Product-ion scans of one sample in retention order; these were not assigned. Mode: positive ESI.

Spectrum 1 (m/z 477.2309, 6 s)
mass/charge Relative
155.0701 100
173.0812 27
217.1099 23
111.0454 14
156.0751 7
129.0560 6
127.0769 5
389.1852 5
199.0985 4
363.3044 4
91.9261 4
426.0941 4
127.9821 3

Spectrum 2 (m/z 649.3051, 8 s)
mass/charge Relative
155.0702 100
217.1071 36
173.0805 26
649.3065 23
111.0443 16
156.0756 9
83.0504 7
389.1868 6
127.0766 4
605.2861 3
129.0559 3
174.0856 3
433.2121 2
218.1135 2
199.0983 2
101.0610 2
418.2453 2

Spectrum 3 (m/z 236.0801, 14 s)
mass/charge Relative
213.9223 100
236.0800 30
201.9223 28
203.9382 25
169.9324 24
231.9329 24
155.0703 22
183.9121 20
219.9327 13
214.0853 10
214.9231 10
163.0293 7
84.9610 6
185.9304 6
173.0827 5
87.0450 3
111.0449 2
89.0607 2

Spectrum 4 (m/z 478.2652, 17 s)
mass/charge Relative
196.8777 100
212.8516 96
283.9846 46
301.9943 45
245.9539 24
112.0511 19
359.0054 19
381.8874 18
222.0320 16
283.0399 16
314.8049 15
283.9144 15
204.0211 14
278.9559 12
380.9998 12
185.0710 11
332.8136 11
174.8978 11

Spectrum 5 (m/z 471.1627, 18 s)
mass/charge Relative
471.1625 100
212.8517 11
336.9480 10
174.8959 6
196.8778 5
148.0603 4
214.8502 3
254.8617 3
156.8872 2
198.8792 2
129.1036 2
130.0513 2
261.9308 1
374.9109 1
127.0883 1
112.0520 1
180.9063 1
155.0834 1

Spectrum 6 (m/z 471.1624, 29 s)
mass/charge Relative
471.1624 100
136.0631 3
129.1031 1
317.8731 1
380.7422 1
147.0777 1
227.1024 1
431.6612 1
136.0526 1
130.0514 1

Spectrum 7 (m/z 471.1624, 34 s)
mass/charge Relative
471.1624 100
136.0634 4
150.0587 3
279.1055 3
104.0536 1
133.0328 1
129.1028 1
260.8593 1
267.1897 1

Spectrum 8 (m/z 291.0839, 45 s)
mass/charge Relative
291.0851 100
268.8906 62
276.0287 37
84.9117 16
265.0606 14
266.0441 13
84.9602 13
222.0580 11
159.0936 10
267.8875 10
250.8841 8
285.8972 8
240.0687 7
275.1046 7
248.0384 6
84.0818 4
102.0561 3
116.0719 3

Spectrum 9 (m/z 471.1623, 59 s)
mass/charge Relative
471.1626 100
86.0976 1
136.0631 1
133.0628 1
257.9622 1
456.8558 1

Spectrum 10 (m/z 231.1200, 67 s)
mass/charge Relative
231.1201 100
171.0652 3
208.9584 2
86.0969 2
87.0452 1
214.0618 1
85.0295 1
100.0769 1
132.1034 1
84.9607 1
210.9225 1

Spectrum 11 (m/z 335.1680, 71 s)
mass/charge Relative
335.1677 100
97.0295 2
124.0407 2
123.0565 2
173.0828 2
84.0453 2
126.0558 2
136.0628 2
248.9801 2
86.0972 2
136.9822 2
126.1252 1

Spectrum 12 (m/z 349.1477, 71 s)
mass/charge Relative
349.1465 100
136.0617 20
140.0698 10
308.0960 2
209.0973 2

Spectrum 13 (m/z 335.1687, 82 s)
mass/charge Relative
335.1678 100
124.0402 2
136.0627 2
126.0563 2
123.0566 1
230.8010 1
249.0602 1
231.0108 1
244.8373 1

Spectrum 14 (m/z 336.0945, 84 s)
mass/charge Relative
336.0941 100
184.1721 21
136.0627 13
103.0762 13
158.8532 12
84.0457 11

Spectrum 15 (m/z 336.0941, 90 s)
mass/charge Relative
86.0975 100
124.0403 89
251.0853 74

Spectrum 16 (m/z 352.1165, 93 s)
mass/charge Relative
352.1166 100
136.0627 13
84.0455 8
121.0683 7
348.8083 6
164.9183 6
303.8784 6

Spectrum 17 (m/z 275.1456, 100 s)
mass/charge Relative
275.1461 100
188.0728 3
214.0614 2
149.0720 1
252.9196 1
130.0512 1
253.8834 1
205.0996 1
110.0721 1
197.8942 1
166.0988 1
120.0819 1
132.1057 1
86.0978 1
87.0451 1

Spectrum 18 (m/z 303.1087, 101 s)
mass/charge Relative
303.1096 100
86.0975 2
253.8832 2
201.0745 2
226.8959 2
245.1011 2
155.0703 1
84.0454 1
187.0596 1
102.0924 1
123.0926 1
259.0809 1
215.0553 1
129.1038 1
142.9091 1
181.0642 1
162.0501 1
227.2823 1

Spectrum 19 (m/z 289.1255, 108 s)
mass/charge Relative
289.1255 100
179.0001 13
158.1176 10
114.0915 4
271.0262 3
116.9635 2
231.1211 2
129.1020 2
134.9755 2
160.9913 1
273.0685 1
86.0976 1
267.8867 1
149.0599 1
187.0598 1
176.9856 1
180.0036 1
111.0447 1

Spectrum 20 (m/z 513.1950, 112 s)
mass/charge Relative
279.0812 100
151.0341 18
280.0846 13
257.0499 13
257.0989 12
259.0753 7
173.0185 5
385.0968 3
173.0807 3
253.0547 2
258.0518 2

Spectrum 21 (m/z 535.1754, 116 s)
mass/charge Relative
279.0811 100
151.0341 19
280.0845 15
535.1769 8
301.1273 7
173.0184 5
301.0309 3
407.0802 3
257.0998 2

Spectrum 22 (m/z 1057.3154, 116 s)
mass/charge Relative
589.0922 100
279.0811 51
439.0651 33
567.1122 26
429.1108 25
590.0949 23
311.0168 21
461.0434 18
301.0630 17
151.0343 15
717.1534 11
479.0674 8
568.1180 7
351.0171 4
551.1438 4
280.0879 4
440.0751 4
295.0565 3

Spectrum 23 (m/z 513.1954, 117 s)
mass/charge Relative
279.0811 100
151.0341 17
280.0846 13
257.0990 12
257.0499 11
259.0752 7
173.0184 5
385.0971 3
173.0807 3
253.0546 2

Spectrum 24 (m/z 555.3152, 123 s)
mass/charge Relative
289.1518 100
290.1548 18
145.0735 16
189.0632 7

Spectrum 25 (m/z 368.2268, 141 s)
mass/charge Relative
217.1069 100
239.0884 72
293.0705 60
177.0546 42
151.0866 38
275.0599 34
173.0811 23
348.1308 19
117.0561 17
218.1137 16
103.0404 16
89.0610 16
155.0721 14
347.1339 14
103.0766 13
87.0453 12
111.0457 11
133.0872 11

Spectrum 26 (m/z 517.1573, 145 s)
mass/charge Relative
301.0591 100
319.0696 37
302.0624 14
320.0729 5
273.0642 3
229.0384 2

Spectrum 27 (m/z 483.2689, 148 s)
mass/charge Relative
167.0815 100
83.0861 21
149.0709 14
249.1595 12
168.0851 10
121.0761 3
193.0970 3
250.1627 2
123.0918 2

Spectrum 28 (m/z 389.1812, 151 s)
mass/charge Relative
389.1783 100
149.0233 29
155.0701 24
173.0809 7
217.1070 4
111.0441 3
140.0681 3
167.0358 2
156.0739 2
83.0497 2
136.0771 2
345.1592 2
258.9777 2
89.0610 1
261.1374 1
86.0976 1
129.0564 1
127.0769 1

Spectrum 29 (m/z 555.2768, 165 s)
mass/charge Relative
555.2772 100
120.0810 2
279.1331 2
292.1654 2
389.2167 1
276.1926 1
195.1125 1
244.1445 1
376.1870 1
219.1521 1
126.0563 1
181.1174 1
98.0612 1

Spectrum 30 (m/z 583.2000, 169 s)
mass/charge Relative
303.0946 100
304.0978 18
193.0970 2

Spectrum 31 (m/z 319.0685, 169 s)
mass/charge Relative
193.0971 100
155.0702 67
192.0765 20
149.0711 16
209.1037 15
111.0443 14
163.0277 12
300.0915 12
215.1176 10
259.1072 10
303.1389 9
175.0523 8
233.1294 8
213.1058 7
181.0643 6
173.0831 6
218.0580 6
83.0505 6

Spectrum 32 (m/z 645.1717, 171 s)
mass/charge Relative
365.0654 100
191.0226 89
163.0277 62
383.0759 18
209.0332 18
366.0685 18
181.0382 16
119.0018 6
145.0170 6
192.0259 5
599.2952 5
384.0789 4
164.0311 3
137.0121 3
84.9600 3

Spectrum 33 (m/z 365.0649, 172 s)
mass/charge Relative
163.0277 100
191.0226 100
365.0654 47
181.0382 28
209.0331 21
119.0017 15
84.9602 10
145.0170 9
137.0122 8
100.9912 5
192.0261 5
164.0306 5
155.0704 4
89.0602 4
188.0792 3
87.0445 2
149.0709 2
193.0968 2

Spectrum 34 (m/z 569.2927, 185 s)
mass/charge Relative
569.2929 100
155.0706 1
89.0610 1
173.0831 1
261.1359 1

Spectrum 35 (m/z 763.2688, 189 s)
mass/charge Relative
401.1115 100
273.0641 80
291.0746 31
402.1147 20
163.0275 10
274.0674 9
292.0778 4
181.0381 3
403.1162 2

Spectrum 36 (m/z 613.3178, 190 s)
mass/charge Relative
613.3190 100
155.0720 1

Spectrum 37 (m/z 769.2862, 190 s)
mass/charge Relative
407.1284 100
279.0812 28
385.1464 26
408.1317 20
259.0753 7
253.0546 6
386.1498 6
297.0443 4
151.0340 4
280.0841 3
173.0183 2
387.1156 2

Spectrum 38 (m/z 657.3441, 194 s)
mass/charge Relative
657.3455 100

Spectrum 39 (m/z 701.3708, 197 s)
mass/charge Relative
701.3714 100

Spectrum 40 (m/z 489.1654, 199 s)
mass/charge Relative
489.1653 100
251.0799 100
273.0641 38
361.1165 37
163.0276 24
252.0832 10
291.0747 10
255.0535 7
362.1198 7
145.0168 5
181.0381 5
274.0676 5
317.0901 5
207.0537 5

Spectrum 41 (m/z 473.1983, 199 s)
mass/charge Relative
473.1989 100
345.1509 2

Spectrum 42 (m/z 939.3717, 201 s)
mass/charge Relative
489.1639 100
251.0798 49
361.1165 26
490.1671 24
273.0641 19
163.0276 5
291.0746 5
252.0833 4
362.1201 4
317.0903 3
255.0535 3
491.1679 3
274.0677 2

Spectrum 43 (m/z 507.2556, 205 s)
mass/charge Relative
507.2563 100
506.2564 1

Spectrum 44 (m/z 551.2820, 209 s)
mass/charge Relative
551.2827 100
550.2805 1

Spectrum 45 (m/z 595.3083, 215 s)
mass/charge Relative
595.3088 100
594.3087 1

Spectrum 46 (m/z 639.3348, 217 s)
mass/charge Relative
639.3348 100
331.1263 1

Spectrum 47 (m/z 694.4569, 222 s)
mass/charge Relative
103.0757 100
147.1015 43
104.0790 6
89.0602 5
148.1047 4
117.0911 3
191.1276 3
133.0860 3
87.0445 2

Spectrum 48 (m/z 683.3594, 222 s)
mass/charge Relative
683.3610 100
682.3567 2

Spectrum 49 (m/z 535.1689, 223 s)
mass/charge Relative
535.1688 100
103.0769 5
89.0612 5
133.0861 2
147.1017 1
493.2711 1
104.0804 1
177.1145 1
87.0455 1
87.0818 1

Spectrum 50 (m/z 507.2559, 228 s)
mass/charge Relative
507.2563 100

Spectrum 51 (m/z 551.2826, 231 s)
mass/charge Relative
551.2827 100
273.1009 1

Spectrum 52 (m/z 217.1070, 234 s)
mass/charge Relative
155.0702 100
173.0808 74
217.1068 71
111.0443 53
129.0547 21
83.0497 15
101.0601 13
156.0736 11
89.0602 10
174.0844 8
199.0963 8
127.0755 6
112.0476 4
87.0446 3
85.0653 3
135.1169 3
83.0862 2
89.0239 2

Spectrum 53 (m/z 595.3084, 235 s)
mass/charge Relative
595.3089 100

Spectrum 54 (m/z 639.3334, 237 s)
mass/charge Relative
639.3350 100
639.2337 4

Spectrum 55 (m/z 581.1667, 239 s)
mass/charge Relative
251.0799 100
361.1166 66
581.1661 23
273.0641 22
163.0276 19
362.1200 12
252.0832 10
155.0700 7
255.0534 6
181.0382 6
317.0898 5
291.0747 4
259.1074 4
207.0539 4
217.1070 4
219.0766 3
145.0165 3
173.0810 3

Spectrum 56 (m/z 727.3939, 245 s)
mass/charge Relative
727.3867 100
155.0703 3
149.0708 3
259.1075 2
215.1173 1
173.0830 1
593.3491 1
217.1100 1
123.0929 1
233.1318 1
148.0617 1

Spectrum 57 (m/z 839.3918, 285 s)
mass/charge Relative
155.0701 100
173.0807 56
217.1068 39
389.1798 18
111.0442 16
433.2061 15
261.1330 13
156.0735 10
605.2783 8
821.3757 6
83.0497 6
129.0546 6
703.3107 4
390.1839 4
345.1547 4
174.0838 4
89.0602 4
822.3938 4

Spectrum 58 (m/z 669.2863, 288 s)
mass/charge Relative
155.0701 100
219.0762 62
173.0807 41
217.1068 41
389.1801 20
111.0443 18
261.1329 15
281.1128 10
433.2065 9
156.0735 9
435.1749 8
669.2853 8
325.1387 8
220.0794 8
237.0867 7
83.0496 7
129.0547 6
263.1022 6

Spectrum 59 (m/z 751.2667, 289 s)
mass/charge Relative
751.2676 100
155.0703 4
361.1172 2
219.0772 2
173.0807 2
217.1102 2
251.0800 2
273.0643 2
103.0766 1
87.0452 1
89.0610 1
111.0458 1

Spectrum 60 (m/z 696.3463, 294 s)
mass/charge Relative
155.0701 100
649.3058 49
217.1068 34
173.0807 25
650.3093 23
111.0443 12
156.0735 10
605.2803 6
651.3120 5
389.1800 5
83.0497 5
218.1101 4
433.2061 4
129.0546 4
199.0963 4
127.0754 3
261.1328 3
174.0840 3

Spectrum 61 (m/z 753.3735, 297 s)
mass/charge Relative
155.0701 100
173.0807 36
217.1069 33
737.3578 16
649.3058 13
111.0443 13
693.3321 9
103.0869 7
156.0734 7
433.2067 7
389.1801 7
261.1328 6
650.3092 6
129.0547 5
738.3602 4
605.2801 4
89.0602 4
83.0496 4

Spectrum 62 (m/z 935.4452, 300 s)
mass/charge Relative
935.4446 100
155.0719 1

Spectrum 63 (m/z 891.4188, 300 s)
mass/charge Relative
891.4183 100
155.0723 1

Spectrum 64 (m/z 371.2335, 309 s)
mass/charge Relative
123.0806 100
193.0970 74
315.1707 58
371.2327 36
192.0767 25
175.0865 24
316.1736 13
124.0840 12
155.0701 11
173.0810 10
194.1008 10
314.1489 8
111.0456 4
297.1640 4
89.0611 4
191.1455 4
149.0726 3
135.0820 3

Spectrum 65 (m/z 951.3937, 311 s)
mass/charge Relative
951.3934 100
155.0702 2
907.4037 2
217.1105 1
908.4189 1
777.3669 1
149.0722 1
173.0824 1
219.0781 1

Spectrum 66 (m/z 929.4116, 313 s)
mass/charge Relative
155.0701 100
219.0761 42
217.1068 38
173.0807 31
111.0443 17
433.2063 17
261.1329 9
156.0734 9
649.3058 7
389.1801 7
83.0496 7
281.1127 6
129.0546 5
435.1740 5
220.0794 5
263.1023 5
325.1389 4
107.0705 4

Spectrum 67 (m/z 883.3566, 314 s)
mass/charge Relative
883.3569 100
155.0701 23
217.1068 9
219.0762 7
173.0806 7
111.0443 3
389.1792 3
433.2066 3
709.3167 3
735.2961 2
261.1367 2
129.0561 2
605.2918 2
435.1835 2
83.0504 1
839.3794 1
717.2842 1
325.1451 1

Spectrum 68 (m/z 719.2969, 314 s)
mass/charge Relative
719.2984 100
155.0702 13
173.0809 5
217.1064 5
675.3105 3
111.0454 3
89.0611 2
103.0767 2
676.3275 2
149.0719 1
433.2103 1
129.0558 1
208.1040 1
133.0872 1
649.3195 1
316.1545 1
193.0990 1
219.0793 1

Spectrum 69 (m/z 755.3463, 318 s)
mass/charge Relative
755.3450 100
155.0702 20
217.1067 8
173.0807 7
433.2073 6
111.0444 4
649.3043 3
261.1331 2
129.0560 2
156.0756 2
434.2180 2
218.1136 2
650.3181 1
89.0609 1
124.0885 1
103.0768 1
389.1877 1
149.0716 1

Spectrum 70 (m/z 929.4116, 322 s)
mass/charge Relative
155.0701 100
219.0761 47
217.1068 39
173.0807 30
433.2064 19
111.0443 19
156.0734 9
261.1329 8
649.3057 8
281.1127 8
325.1389 7
389.1800 6
83.0497 6
435.1740 6
220.0794 5
107.0705 5
434.2094 5
129.0546 4

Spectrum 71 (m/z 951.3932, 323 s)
mass/charge Relative
951.3934 100
907.4024 2
908.4041 1
759.3420 1
155.0703 1
777.3487 1

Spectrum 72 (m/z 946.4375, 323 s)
mass/charge Relative
155.0701 100
219.0761 47
217.1068 42
173.0807 30
433.2063 21
111.0442 16
649.3055 10
261.1328 9
281.1127 9
156.0734 8
325.1388 7
389.1801 7
435.1744 7
929.4111 6
220.0794 6
434.2096 5
83.0496 5
107.0705 5

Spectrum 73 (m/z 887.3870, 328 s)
mass/charge Relative
887.3876 100
155.0706 1

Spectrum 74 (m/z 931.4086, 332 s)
mass/charge Relative
931.4138 100
155.0702 8
173.0807 3
217.1072 2
156.0736 2
111.0443 2
219.0790 1
83.0504 1
112.0884 1
111.0929 1
218.1118 1
452.1844 1

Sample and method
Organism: Homo sapiens
MS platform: Q Exactive
Study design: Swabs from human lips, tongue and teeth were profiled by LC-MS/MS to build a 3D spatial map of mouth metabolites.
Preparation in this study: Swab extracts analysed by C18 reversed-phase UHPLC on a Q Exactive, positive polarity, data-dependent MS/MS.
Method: C18 RP-UHPLC, Q Exactive, positive mode
Material: mouth swab
Study: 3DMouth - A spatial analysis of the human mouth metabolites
